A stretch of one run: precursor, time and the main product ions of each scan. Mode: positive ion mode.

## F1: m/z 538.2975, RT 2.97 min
strong (>30%): 538.296
medium (5-30%): 89.059 144.073 162.061 229.076 242.059 255.017 258.136 288.110 298.954 357.862 361.045 363.093 363.227 363.261 364.989 393.304 415.196 416.968 430.931 434.951 436.846 437.246 455.457 456.118 518.801 535.274 536.214

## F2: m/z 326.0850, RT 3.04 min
strong (>30%): 326.085
medium (5-30%): 244.036 291.115
weak (<5%): 136.008 143.086 205.000 209.061 217.984 222.058 230.047 232.814 240.954 244.853 249.080 250.098 268.046 269.126 273.049 285.033 285.063 288.206 289.100 290.112 307.997 309.049 310.060

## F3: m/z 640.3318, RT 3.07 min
strong (>30%): 137.066 141.107 170.130 199.125 238.123 239.189 265.190 276.821 310.122 311.024 311.953 337.083 355.248 372.264 382.127 389.269 409.811 412.293 427.991 430.285 434.980 446.293 459.164 464.214 464.296 465.308 532.295 541.915

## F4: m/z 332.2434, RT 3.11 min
strong (>30%): 332.244
medium (5-30%): 76.043 85.032 127.079 145.051 145.105 153.127 192.937 231.110 255.157 290.817 291.126 313.124
weak (<5%): 149.068 215.122 233.048 243.103 270.109 273.173 311.186

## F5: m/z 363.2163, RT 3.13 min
strong (>30%): 363.215
medium (5-30%): 88.120 121.076 131.087 137.095 145.060 146.104 159.080 159.117 161.098 172.120 175.110 183.117 185.096 187.113 192.089 210.147 218.112 243.176 251.143 269.197 286.932 306.115 309.190 327.195 345.109 345.202 361.224

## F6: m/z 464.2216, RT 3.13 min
strong (>30%): 297.126 464.220
medium (5-30%): 122.868 159.021 163.145 191.108 213.169 224.090 268.978 269.195 288.158 289.066 295.193 298.128 316.144 337.249 352.140 379.173 386.195 392.193 412.282 430.290 431.325 449.200
weak (<5%): 223.108 227.140 287.146 382.928

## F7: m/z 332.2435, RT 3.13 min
strong (>30%): 332.241
medium (5-30%): 84.080 85.027 134.995 180.993 190.092 205.139 232.152 243.055 253.200 255.159 268.095 272.870 273.172 286.881
weak (<5%): 314.680

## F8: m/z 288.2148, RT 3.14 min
strong (>30%): 229.145 288.218
medium (5-30%): 85.032 86.031 119.001 144.103 231.748 245.102 247.052

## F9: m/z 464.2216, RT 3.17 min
strong (>30%): 464.219
medium (5-30%): 297.125 316.145 404.208
weak (<5%): 133.099 175.098 177.061 199.087 245.032 276.123 289.222 298.132 299.141 315.080 333.186 337.249 346.188 359.964 387.127 400.334 402.941 405.196 412.300 441.867 446.209 447.172 450.112 453.177

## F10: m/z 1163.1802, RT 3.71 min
strong (>30%): 86.098 136.076 248.124 416.216 583.250 993.957 1159.588
medium (5-30%): 120.083 186.078 205.092 274.090 288.154 656.574 702.361 766.227 814.960 836.101 913.794 982.820 1002.828 1046.244 1086.688 1126.490 1136.372 1147.604 1148.525 1159.661 1160.865

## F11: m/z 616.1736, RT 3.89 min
strong (>30%): 616.179
medium (5-30%): 251.934 309.949 475.993 498.150 499.158 557.165 558.172 613.337 614.183
weak (<5%): 203.109 220.966 243.941 269.132 287.948 288.929 288.988 301.111 349.964 353.004 395.125 433.334 440.196 477.975 494.931 498.779 501.111 597.485

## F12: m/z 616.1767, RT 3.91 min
strong (>30%): 616.176
medium (5-30%): 498.153 499.153 557.162 558.165 614.180
weak (<5%): 128.953 186.963 228.913 261.046 269.937 283.960 291.941 365.324 393.356 481.320 486.587 496.143 497.158 500.155 536.035 540.005 555.184 558.008 589.301 593.273 603.143 614.304

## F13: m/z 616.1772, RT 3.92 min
strong (>30%): 616.177
medium (5-30%): 498.150 557.165 558.165 614.179
weak (<5%): 234.271 247.984 253.132 269.126 305.931 331.956 435.034 445.142 469.139 483.120 484.134 485.142 489.282 496.176 497.147 499.153 540.012 542.150 555.162 555.213 556.166 557.308 559.168

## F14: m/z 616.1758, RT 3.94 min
strong (>30%): 616.177
medium (5-30%): 557.163 558.167 614.174
weak (<5%): 496.147 498.151 499.152 500.150 540.009 555.170 556.171 559.174

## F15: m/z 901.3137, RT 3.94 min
strong (>30%): 616.175 617.177
medium (5-30%): 557.163 558.160 614.184 615.172 618.173 884.545
weak (<5%): 814.341 866.049 878.542 879.005 879.037 880.601 886.880

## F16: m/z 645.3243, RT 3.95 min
strong (>30%): 469.299 470.297 645.323
medium (5-30%): 126.022 170.047 199.026 386.194 409.189 427.321 428.732 446.293 447.299 451.281 468.239 469.905 476.272 482.779 507.142 532.279 556.291 557.161 576.047 580.334 583.182 588.273 604.166 612.217 625.355

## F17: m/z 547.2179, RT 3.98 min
strong (>30%): 530.200 547.216
medium (5-30%): 149.094 157.984 184.077 186.075 186.095 211.168 213.949 257.094 263.161 279.100 280.107 313.113 319.233 341.114 353.843 355.315 370.270 398.202 459.006 469.100 484.178 511.190 523.023 529.219 544.250 545.357

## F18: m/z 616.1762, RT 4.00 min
strong (>30%): 616.177
medium (5-30%): 498.156 557.161 558.163 614.180
weak (<5%): 185.949 206.968 217.094 269.021 327.973 331.958 413.976 424.896 452.711 455.957 462.219 465.190 485.141 497.159 499.148 505.525 521.247 540.013 555.168 556.164 599.242 614.090 614.342

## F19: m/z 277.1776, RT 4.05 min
strong (>30%): 277.175
medium (5-30%): 83.023 111.118 207.116 217.132 229.017 231.073 232.869 251.092 251.241 252.921 255.095 275.289

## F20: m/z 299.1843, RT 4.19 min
strong (>30%): 299.183
medium (5-30%): 123.123 141.109 241.145 253.180 279.172
weak (<5%): 156.889 176.152 231.089 239.238 246.969

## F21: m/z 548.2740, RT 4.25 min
strong (>30%): 505.235 545.341 548.270
medium (5-30%): 125.008 184.072 217.023 239.182 261.153 277.182 292.193 326.034 334.172 341.301 395.191 401.041 420.836 479.574 485.208 487.220 488.226 498.006 503.971 506.249 507.247 532.165 545.116 546.251 546.341

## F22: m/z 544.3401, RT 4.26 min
strong (>30%): 184.074 544.337
medium (5-30%): 104.107 105.107 125.136 135.120 139.080 151.080 194.972 303.232 318.874 339.046 362.283 367.183 385.271 428.867 465.180 475.268 483.249 484.255 505.228 509.331 517.942 541.295 542.243 542.320
weak (<5%): 159.121 524.617

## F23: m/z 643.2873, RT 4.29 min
strong (>30%): 643.289
medium (5-30%): 135.086 202.127 209.135 220.043 283.018 304.959 335.073 335.328 339.285 341.227 361.274 385.270 409.305 461.689 463.225 464.211 470.077 481.235 510.318 541.643 544.578 556.306 556.964 580.282 614.514 640.410 641.264

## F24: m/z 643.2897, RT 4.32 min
strong (>30%): 643.288
medium (5-30%): 98.987 123.038 123.116 128.071 185.113 189.086 265.009 272.952 283.021 299.147 339.291 361.292 383.997 394.190 463.233 471.095 480.315 525.983 535.739 548.923 588.320 606.335
weak (<5%): 167.040 509.122 541.311 560.336 585.783

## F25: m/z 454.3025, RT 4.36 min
strong (>30%): 313.275
medium (5-30%): 85.104 173.025 183.122 241.193 263.224 282.275 283.287 285.223 314.134 314.282 315.859 321.214 347.174 351.312 353.800 369.193 370.202 386.198 393.209 394.228 414.249 416.284 436.284 437.287 437.322 447.051 448.990

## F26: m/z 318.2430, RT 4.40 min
strong (>30%): 318.242
medium (5-30%): 95.087 183.168 214.128 243.055 249.174 271.174 271.243 277.115 279.086 280.242 300.142 316.230
weak (<5%): 299.756

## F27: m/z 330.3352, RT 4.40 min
strong (>30%): 330.336
medium (5-30%): 110.994 135.118 156.982 177.096 275.082 298.040 311.174 312.330 313.215 313.327
weak (<5%): 287.316

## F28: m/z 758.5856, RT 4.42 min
strong (>30%): 184.075
weak (<5%): 86.101 213.229 231.100 238.076 476.573 477.261 494.264 497.168 690.626 712.478 740.140

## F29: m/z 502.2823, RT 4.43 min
strong (>30%): 459.251
medium (5-30%): 137.096 141.019 195.003 226.958 257.063 271.193 281.149 289.160 295.122 315.206 339.294 340.300 345.213 352.255 361.273 380.292 395.224 431.344 441.133 441.237 441.305 442.209 459.194 459.752 460.249 461.247 467.301

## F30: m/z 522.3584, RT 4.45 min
strong (>30%): 522.354
medium (5-30%): 104.110 105.109 153.135 184.074 185.075 218.990 257.028 289.189 319.212 339.284 372.261 439.323 441.338 445.195 459.550 471.217 480.866 492.503 504.352 520.297
weak (<5%): 222.998 340.329 366.825 422.951 433.306 444.136 485.331

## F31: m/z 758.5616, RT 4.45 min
strong (>30%): 184.075 758.566
medium (5-30%): 185.078
weak (<5%): 86.099 237.122 284.113 399.168 755.839

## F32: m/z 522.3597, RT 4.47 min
strong (>30%): 184.073 522.353
medium (5-30%): 104.110 105.113 151.041 160.121 185.073 191.058 194.937 195.127 242.964 262.922 263.171 289.176 325.961 329.322 352.280 356.253 385.267 408.197 413.974 463.210 468.176 490.373 503.302 506.293 519.310 519.978

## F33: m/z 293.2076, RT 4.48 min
strong (>30%): 293.208
medium (5-30%): 81.072 121.103 136.055 143.061 168.081 187.142 192.951 213.856 226.948 247.202 250.986 275.247 277.217 289.735 291.195

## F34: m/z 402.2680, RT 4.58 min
strong (>30%): 402.263
medium (5-30%): 80.947 158.099 159.104 160.106 173.125 175.111 236.929 262.923 264.268 270.196 271.153 283.267 288.239 325.202 343.215 344.029 356.257 357.264 357.848 360.173 368.991 376.972 384.243 400.122
weak (<5%): 338.210 348.058 363.163

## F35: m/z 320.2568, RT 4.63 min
strong (>30%): 320.257
weak (<5%): 109.102 131.085 177.165 179.107 241.074 273.897 285.170 305.099 316.022 318.235

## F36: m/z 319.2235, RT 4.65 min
strong (>30%): 319.224
medium (5-30%): 201.171 229.156 259.169 273.267 276.203 279.040
weak (<5%): 189.125 279.075 284.111 317.212

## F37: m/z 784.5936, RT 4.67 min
strong (>30%): 184.074
medium (5-30%): 184.149 185.079 422.244 496.754 618.207 705.048 721.515 780.550 781.573 782.566
weak (<5%): 125.000 130.069 184.043 191.823 217.081 236.924 267.232 323.132 326.268 407.179 461.201 492.339 603.823 636.688 655.162 722.499 739.014

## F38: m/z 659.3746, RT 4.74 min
strong (>30%): 483.341 484.348 659.375
medium (5-30%): 115.062 133.085 279.050 305.064 313.090 338.929 355.284 367.336 423.186 444.347 469.258 504.002 519.019 562.270 583.195 616.171
weak (<5%): 125.022 269.171 345.235 377.183 446.726 522.978 524.902 656.176 657.481

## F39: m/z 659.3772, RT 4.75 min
strong (>30%): 483.348 659.374
medium (5-30%): 248.256 480.096 484.352 485.351
weak (<5%): 102.970 300.134 355.297 358.152 359.254 369.062 455.216 464.118 477.555 495.123 506.308 533.071 540.991 558.823 559.667 577.180 611.016 614.160 621.086 646.458 655.616 657.305

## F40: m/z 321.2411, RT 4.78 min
strong (>30%): 319.228 321.237
medium (5-30%): 95.086 167.106 194.934 247.240 248.089 260.213 261.946 262.139 263.095 273.215 301.215 319.337

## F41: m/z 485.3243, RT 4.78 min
strong (>30%): 485.326
medium (5-30%): 147.115 189.129 205.121 208.184 244.168 279.235 292.976 307.241 309.231 334.204 335.253 353.267 384.337 386.326 405.329 429.264 429.301 429.352 445.289 447.348 448.358 451.381 464.244 465.357 471.356 482.297 483.319

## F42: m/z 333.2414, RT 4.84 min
strong (>30%): 333.245
medium (5-30%): 84.043 93.071 175.156 182.134 190.856 192.178 203.182 256.789 301.085 331.257 331.279
weak (<5%): 293.237

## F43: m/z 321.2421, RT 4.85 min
strong (>30%): 321.240
medium (5-30%): 81.074 135.073 191.816 237.848 251.203 259.244 260.123 263.268 281.245 301.982 303.228 319.239
weak (<5%): 283.937 317.997

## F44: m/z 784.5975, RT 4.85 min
strong (>30%): 184.074
medium (5-30%): 185.075 781.565 782.564
weak (<5%): 146.981 468.246 597.483 721.467 780.545 782.460

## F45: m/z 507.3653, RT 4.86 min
strong (>30%): 504.338 505.353 507.365
medium (5-30%): 143.958 187.919 193.160 194.116 205.156 221.106 227.127 245.151 279.219 283.190 288.167 299.254 318.227 319.224 342.745 345.275 347.265 361.247 383.226 388.183 467.175 470.331 473.375 479.047 505.287

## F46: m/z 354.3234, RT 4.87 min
strong (>30%): 331.310 354.325
medium (5-30%): 75.030 77.007 95.016 105.075 113.072 122.105 127.093 147.090 245.106 271.212 293.198 293.216 296.096 313.289 314.296 315.159 332.263 332.311 352.208
weak (<5%): 163.112 227.055 348.076

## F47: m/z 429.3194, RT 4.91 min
strong (>30%): 311.295 429.316
medium (5-30%): 109.095 111.120 129.067 137.138 143.109 147.077 159.120 203.030 209.119 211.172 221.161 227.198 245.150 264.177 281.911 303.240 312.303 313.306 363.342 367.200 375.328 392.318 403.323 409.326 411.226 427.252

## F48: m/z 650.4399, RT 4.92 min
strong (>30%): 184.074 650.435
medium (5-30%): 191.068 200.965 246.013 264.849 274.887 299.138 306.198 324.153 337.247 398.317 400.209 442.515 453.427 471.365 489.981 530.378 575.343 588.560 589.098 611.210 613.394 617.274 647.366 647.443 648.367
weak (<5%): 504.107

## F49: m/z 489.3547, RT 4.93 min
strong (>30%): 486.329 487.344 489.352
medium (5-30%): 95.090 97.066 147.108 175.144 188.975 207.102 211.092 231.227 243.177 311.217 343.262 357.931 363.248 379.287 428.370 433.380 434.365 435.324 441.249 451.376 455.347 466.247 469.334 471.346 473.369

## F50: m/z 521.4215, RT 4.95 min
strong (>30%): 207.173 521.419
medium (5-30%): 97.105 124.989 125.096 139.118 180.076 181.121 189.167 228.042 347.297 348.284 365.303 384.272 414.293 429.384 462.663 468.042 468.398 475.385 480.269 483.352 484.265 484.312 501.394 510.910 519.333 519.374

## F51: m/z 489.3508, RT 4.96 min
strong (>30%): 487.341 489.357
medium (5-30%): 97.104 218.131 290.225 347.262 377.254 473.367 486.330 487.414
weak (<5%): 80.948 83.088 87.050 121.103 151.115 173.012 181.052 205.048 217.193 259.906 270.075 274.225 335.198 347.221 355.259 454.306 455.320 471.334

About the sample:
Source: Homo sapiens
Mass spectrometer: maXis
Title: DrugMetabolism
Accession: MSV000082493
